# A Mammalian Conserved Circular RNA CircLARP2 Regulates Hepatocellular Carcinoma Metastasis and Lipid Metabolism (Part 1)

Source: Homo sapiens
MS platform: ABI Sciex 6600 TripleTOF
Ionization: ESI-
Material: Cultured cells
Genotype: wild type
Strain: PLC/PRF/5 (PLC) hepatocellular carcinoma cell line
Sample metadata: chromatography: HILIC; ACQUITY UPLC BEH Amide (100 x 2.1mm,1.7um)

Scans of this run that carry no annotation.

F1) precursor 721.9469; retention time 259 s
426.013:0.18
424.017:0.19
330.892:0.42
329.891:0.16
328.901:0.37
328.041:0.22
326.046:0.13
230.062:0.83
229.072:0.25
228.065:1.00
158.989:0.23
156.990:0.89
132.950:0.32
130.088:0.20

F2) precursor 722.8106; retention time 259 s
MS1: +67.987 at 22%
428.869:0.24
330.900:1.00
328.899:0.66
328.033:0.19
254.977:0.14
232.920:0.14
230.928:0.27
230.055:0.19
229.065:0.32
228.069:0.66
158.989:0.14
156.992:0.51
134.945:0.19
132.951:0.35

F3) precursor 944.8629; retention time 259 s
650.868:0.15
648.880:0.33
648.851:0.26
552.889:0.33
550.892:0.61
548.901:0.21
454.921:0.46
452.915:1.00
450.917:0.64
356.951:0.15
354.941:0.84
352.948:0.73
254.970:0.22
156.990:0.33

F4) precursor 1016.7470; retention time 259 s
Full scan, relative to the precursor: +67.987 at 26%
820.753:0.30
722.777:0.37
720.795:0.30
624.821:1.00
550.892:0.30
526.853:0.37
524.865:0.37
524.839:0.37
454.924:0.30
452.915:0.37
450.914:0.37
354.947:0.37
354.928:0.30
352.943:0.30

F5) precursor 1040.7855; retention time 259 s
844.823:0.09
784.786:0.08
746.848:0.25
744.849:0.16
648.865:0.79
646.880:0.58
550.898:0.70
548.891:0.87
452.921:0.62
451.926:0.06
450.920:1.00
354.944:0.34
352.946:0.54
156.988:0.12

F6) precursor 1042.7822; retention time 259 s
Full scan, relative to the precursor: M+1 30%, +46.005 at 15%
748.835:0.12
746.841:0.24
650.875:0.53
648.869:0.60
646.880:0.20
552.895:0.18
550.905:1.00
548.905:0.42
454.915:0.37
452.924:0.72
450.917:0.58
354.939:0.40
352.943:0.45
156.990:0.20

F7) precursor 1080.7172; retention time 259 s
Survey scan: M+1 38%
884.757:0.53
882.773:0.13
786.786:1.00
784.786:0.43
744.857:0.08
688.798:0.61
686.797:0.25
590.816:0.21
588.844:0.11
550.901:0.11
548.898:0.08
452.912:0.08
450.917:0.11
354.947:0.08

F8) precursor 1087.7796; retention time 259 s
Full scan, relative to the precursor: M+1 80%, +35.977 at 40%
891.839:0.75
744.853:0.75
693.893:0.50
648.876:0.50
646.898:0.50
646.877:1.00
597.938:0.50
550.892:0.50
548.891:0.75
548.872:0.75
450.917:0.75
354.944:0.50
352.932:0.75
156.994:0.75

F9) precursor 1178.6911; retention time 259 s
1080.730:0.11
982.754:0.36
982.670:0.11
980.733:0.11
980.693:0.16
885.802:0.11
884.774:1.00
884.716:0.54
882.744:0.50
786.783:0.48
784.786:0.57
688.813:0.27
686.804:0.11
450.920:0.16

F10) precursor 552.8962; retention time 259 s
158.993:0.48
156.995:1.00
59.015:0.28

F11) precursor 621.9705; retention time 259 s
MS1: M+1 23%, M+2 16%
326.043:0.07
230.064:0.29
229.065:0.04
228.065:1.00
158.989:0.15
156.990:0.54
132.945:0.08
130.089:0.42
59.016:0.07

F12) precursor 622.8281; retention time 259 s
328.901:0.32
230.926:0.12
230.064:0.14
229.067:0.32
228.062:0.71
156.988:0.42
132.945:1.00
131.093:0.05
130.089:0.22

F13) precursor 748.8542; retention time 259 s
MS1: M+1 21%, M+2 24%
492.865:0.09
454.918:0.06
452.912:0.10
450.923:0.06
394.878:0.10
392.873:0.05
356.946:0.13
354.941:0.55
352.943:0.33
256.967:0.17
254.966:0.19
158.988:0.35
156.990:1.00
59.014:0.04

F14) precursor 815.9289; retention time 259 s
521.982:0.28
450.920:0.09
424.020:0.94
354.947:0.08
352.946:0.32
326.041:0.41
254.970:0.22
228.067:1.00
158.991:0.06
156.988:0.47
130.091:0.09

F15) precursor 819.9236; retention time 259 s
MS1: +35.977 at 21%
521.966:0.09
428.866:0.10
428.022:0.09
426.013:0.26
424.008:0.54
352.938:0.20
328.896:0.16
328.038:0.09
326.041:0.14
230.064:0.11
229.063:0.08
228.062:1.00
156.987:0.19
130.086:0.08

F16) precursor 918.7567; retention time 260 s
624.811:0.26
526.847:0.75
524.856:0.62
450.917:0.26
428.877:1.00
426.869:0.41
426.016:0.33
424.008:0.33
352.948:0.33
330.900:0.36
330.882:0.33
328.901:0.76
228.079:0.26
228.065:0.33

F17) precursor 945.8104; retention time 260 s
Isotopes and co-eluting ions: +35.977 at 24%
552.889:0.30
551.895:0.38
454.924:0.30
453.930:0.30
452.918:1.00
451.929:0.30
450.911:0.30
426.013:0.23
355.946:0.30
354.939:0.53
353.947:0.23
352.930:0.23
330.900:0.23
156.988:0.30

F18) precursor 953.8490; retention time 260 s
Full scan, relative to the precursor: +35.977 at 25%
757.891:0.66
686.804:0.17
659.900:1.00
588.854:0.22
588.830:0.22
561.955:0.34
561.935:0.35
561.919:0.17
490.861:0.17
463.966:0.11
452.924:0.11
356.935:0.11
353.949:0.11
156.990:0.11

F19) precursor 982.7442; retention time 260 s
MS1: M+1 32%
840.732:0.07
786.790:0.44
784.793:0.07
688.816:1.00
686.804:0.34
590.823:0.65
589.833:0.07
588.830:0.46
492.849:0.10
490.852:0.13
490.836:0.10
450.908:0.05
392.881:0.05
156.990:0.07

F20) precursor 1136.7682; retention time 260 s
940.800:0.15
842.827:0.39
744.845:0.74
744.799:0.05
646.866:1.00
548.898:0.74
450.923:0.59
352.946:0.34
156.990:0.05

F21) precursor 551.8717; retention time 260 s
159.995:0.11
158.996:0.38
157.997:0.42
156.993:1.00
60.019:0.04
59.013:0.15

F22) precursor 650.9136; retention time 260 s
354.936:0.10
256.969:0.12
254.968:0.09
158.989:0.41
157.993:0.12
156.992:1.00
59.013:0.10

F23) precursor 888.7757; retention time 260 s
592.833:0.10
534.954:0.08
495.094:0.08
436.984:0.15
426.013:0.10
354.939:0.08
352.948:0.08
299.132:0.10
256.971:0.10
254.968:0.13
228.064:0.08
158.989:0.34
157.999:0.08
156.995:1.00

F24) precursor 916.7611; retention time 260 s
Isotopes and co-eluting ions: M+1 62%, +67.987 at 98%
622.820:0.39
524.846:1.00
523.974:0.13
523.000:0.23
450.920:0.13
427.002:0.13
426.872:0.77
425.027:0.17
424.011:0.13
352.945:0.21
328.896:0.45
229.067:0.13
228.062:0.21
156.990:0.40

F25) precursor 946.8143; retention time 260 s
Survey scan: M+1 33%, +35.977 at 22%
650.857:0.29
592.836:0.29
552.918:0.29
552.872:0.29
550.924:0.29
550.895:0.39
454.915:0.58
452.930:0.80
452.909:1.00
450.920:0.39
354.947:0.70
352.935:0.49
158.989:0.20
156.988:0.29

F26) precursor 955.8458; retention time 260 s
759.872:0.72
688.827:0.33
661.905:1.00
659.918:0.33
659.893:0.33
564.790:0.33
563.919:0.33
492.858:0.22
490.858:0.33
490.836:0.22
463.953:0.22
458.007:0.22
352.943:0.22
156.988:0.22

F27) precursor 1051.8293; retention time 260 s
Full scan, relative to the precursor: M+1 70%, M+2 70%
953.857:0.14
855.849:0.50
855.820:0.20
784.817:0.14
784.781:0.14
758.889:0.14
757.871:1.00
757.840:0.13
686.815:0.27
659.907:0.27
659.882:0.20
588.840:0.14
450.908:0.07
156.990:0.14

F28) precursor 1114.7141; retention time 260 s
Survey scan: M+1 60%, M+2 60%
918.739:0.52
820.785:1.00
818.782:0.39
722.825:0.65
720.832:0.39
624.835:0.52
622.824:0.26
548.901:0.26
526.853:0.26
524.852:0.26
428.866:0.26
426.875:0.26
352.938:0.26
330.889:0.26

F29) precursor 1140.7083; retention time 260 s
846.825:0.36
844.839:0.47
748.858:0.61
746.848:0.69
650.875:0.79
648.890:0.51
648.869:1.00
646.855:0.36
552.878:0.27
550.908:0.73
548.901:0.45
452.924:0.45
450.923:0.36
354.936:0.27

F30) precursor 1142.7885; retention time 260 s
846.837:0.50
846.813:0.50
750.839:0.50
748.854:1.00
748.831:0.75
746.852:0.50
746.829:0.50
650.878:1.00
648.847:0.75
552.888:0.50
550.898:1.00
548.898:0.50
452.918:1.00
450.908:0.50
